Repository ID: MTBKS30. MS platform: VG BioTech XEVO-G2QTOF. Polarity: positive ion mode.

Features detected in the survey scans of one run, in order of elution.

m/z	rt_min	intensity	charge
234.963	12.34	6.4e2	-
354.409	12.35	5.9e2	-
207.160	12.35	4.1e2	-
351.191	12.35	4.5e2	-
111.091	12.35	4.0e2	-
234.966	12.36	5.9e2	-
254.153	12.36	4.8e2	-
242.284	12.36	3.7e2	-
289.148	12.36	4.3e2	-
365.173	12.36	4.1e2	-
367.186	12.37	4.3e2	-
121.065	12.37	4.3e2	-
353.205	12.37	3.8e2	-
182.190	12.37	4.1e2	-
365.167	12.37	4.7e2	-
335.199	12.38	5.9e2	-
224.164	12.38	3.7e2	-
171.148	12.38	4.4e2	-
236.144	12.39	5.0e2	-
365.174	12.39	4.6e2	-
363.154	12.39	4.6e2	-
207.158	12.39	3.8e2	-
525.216	12.39	5.7e2	-
124.088	12.40	6.2e2	-
224.166	12.41	4.1e2	-
104.108	12.41	5.1e2	-
236.962	12.42	4.2e2	-
349.177	12.42	7.0e2	-
351.185	12.42	3.9e2	-
399.197	12.42	3.8e2	-
142.125	12.42	6.9e2	-
335.195	12.42	5.0e2	-
353.209	12.43	4.0e2	-
349.184	12.43	4.8e2	-
130.159	12.43	7.0e2	-
525.226	12.43	8.5e2	1
351.191	12.43	5.1e2	-
112.087	12.44	3.6e2	-
254.153	12.45	3.6e2	-
289.142	12.45	8.7e2	-
171.149	12.45	6.2e2	-
335.200	12.45	5.8e2	-
536.156	12.45	4.6e2	-
236.963	12.45	6.0e2	-
234.964	12.45	6.3e2	-
171.146	12.46	4.2e2	-
363.157	12.46	3.6e2	-
558.093	12.49	8.6e2	-
104.110	12.49	4.8e2	-
171.153	12.49	4.8e2	-
538.162	12.49	4.6e2	-
536.164	12.49	8.6e2	-
130.162	12.49	5.1e2	-
525.234	12.49	5.8e2	-
236.142	12.49	3.8e2	-
335.196	12.50	4.7e2	-
349.178	12.50	5.7e2	-
128.106	12.51	7.0e2	-
351.192	12.51	5.3e2	-
537.168	12.51	3.6e2	-
354.409	12.51	5.9e2	-
558.096	12.51	8.3e2	-
236.964	12.51	5.1e2	-
558.083	12.51	3.6e2	-
224.165	12.52	4.7e2	-
234.967	12.52	5.2e2	-
354.414	12.52	3.7e2	-
349.172	12.52	3.9e2	-
705.138	12.52	3.7e2	-
335.193	12.53	6.0e2	-
182.193	12.53	4.6e2	-
135.082	12.54	5.2e2	-
254.154	12.54	4.4e2	1
351.204	12.54	3.8e2	-
354.416	12.54	4.2e2	-
171.152	12.54	5.4e2	-
559.103	12.54	5.3e2	1
367.190	12.54	4.6e2	-
536.170	12.55	6.0e2	-
351.194	12.55	5.1e2	-
354.409	12.55	5.7e2	-
365.167	12.56	3.9e2	-
349.177	12.56	5.7e2	-
234.968	12.57	4.6e2	-
142.125	12.57	8.0e2	-
365.178	12.57	3.8e2	-
103.957	12.57	3.8e2	-
558.095	12.58	6.1e2	-
171.148	12.58	6.1e2	-
351.195	12.58	4.6e2	-
349.181	12.58	5.8e2	-
171.152	12.59	5.4e2	-
289.142	12.59	7.0e2	-
536.164	12.59	5.3e2	-
130.158	12.59	9.0e2	1
335.199	12.59	5.9e2	-
130.160	12.60	8.3e2	1
289.140	12.60	7.5e2	-
363.157	12.60	3.9e2	-
236.143	12.60	6.6e2	-
557.094	12.60	4.5e2	-
367.188	12.61	4.5e2	-
254.157	12.61	5.7e2	-
335.195	12.61	4.2e2	-
351.188	12.61	4.6e2	-
128.104	12.61	4.6e2	-
112.087	12.61	8.7e2	-
182.192	12.62	3.6e2	-
289.143	12.62	6.2e2	-
130.159	12.62	5.9e2	-
224.166	12.63	6.3e2	-
254.155	12.63	4.8e2	-
182.189	12.64	4.5e2	-
236.965	12.64	6.2e2	-
122.926	12.64	3.8e2	-
353.203	12.64	3.7e2	-
525.223	12.64	7.0e2	-
351.193	12.65	4.1e2	-
367.193	12.65	4.0e2	-
351.187	12.65	4.6e2	-
236.969	12.65	3.8e2	-
289.148	12.65	5.0e2	-
525.228	12.66	5.9e2	-
153.142	12.67	6.3e2	1
135.082	12.67	4.2e2	-
171.147	12.67	3.6e2	-
111.092	12.68	8.6e2	-
367.187	12.68	4.8e2	-
335.199	12.68	5.4e2	-
365.170	12.68	4.5e2	-
525.223	12.69	6.7e2	-
224.165	12.69	3.8e2	-
381.170	12.69	3.6e2	-
111.092	12.69	7.2e2	-
289.143	12.69	7.2e2	-
234.965	12.69	7.1e2	-
363.156	12.69	3.6e2	-
236.144	12.71	5.3e2	-
365.171	12.71	4.0e2	-
289.140	12.72	7.9e2	-
171.150	12.72	4.7e2	-
236.963	12.72	6.7e2	-
349.178	12.73	6.1e2	-
335.203	12.73	6.1e2	-
351.190	12.73	4.5e2	-
353.205	12.73	4.2e2	-
135.081	12.73	5.3e2	-
234.963	12.73	6.3e2	-
525.218	12.74	5.6e2	-
289.132	12.75	3.8e2	-
335.199	12.75	5.7e2	-
146.980	12.75	8.9e2	-
124.083	12.76	4.0e2	-
525.223	12.76	7.7e2	-
124.087	12.76	7.3e2	-
367.186	12.76	4.2e2	-
289.140	12.76	7.6e2	1
234.966	12.76	6.2e2	-
104.108	12.77	6.8e2	-
441.123	12.77	6.0e2	-
365.165	12.77	4.9e2	-
152.036	12.77	8.6e2	-
135.080	12.77	8.1e2	-
137.964	12.77	7.2e2	-
182.024	12.77	6.5e2	-
268.948	12.77	6.3e2	-
125.972	12.77	6.0e2	-
409.186	12.77	5.5e2	-
335.075	12.77	5.2e2	-
425.156	12.77	5.0e2	-
409.163	12.77	4.4e2	-
172.987	12.77	3.9e2	-
138.056	12.78	8.9e2	-
411.093	12.78	7.5e2	-
116.071	12.78	7.4e2	-
455.126	12.78	6.6e2	-
121.063	12.78	6.3e2	-
118.086	12.78	6.0e2	-
249.124	12.78	5.9e2	-
249.046	12.78	5.8e2	-
99.512	12.78	5.1e2	-
88.077	12.78	5.0e2	-
132.102	12.78	5.0e2	-
412.217	12.78	5.0e2	-
158.080	12.78	4.9e2	-
337.096	12.78	4.1e2	-
176.010	12.78	1.1e3	-
355.101	12.78	4.2e2	-
975.551	12.78	3.8e2	-
313.906	12.78	1.0e3	-
203.562	12.78	5.4e2	2
341.901	12.78	5.2e2	-
355.931	12.78	4.1e2	-
160.025	12.78	6.8e2	-
145.050	12.78	4.9e2	-
447.052	12.78	4.7e2	-
343.931	12.78	4.4e2	-
343.923	12.79	8.0e2	-
236.990	12.79	6.2e2	-
123.042	12.79	3.6e2	-
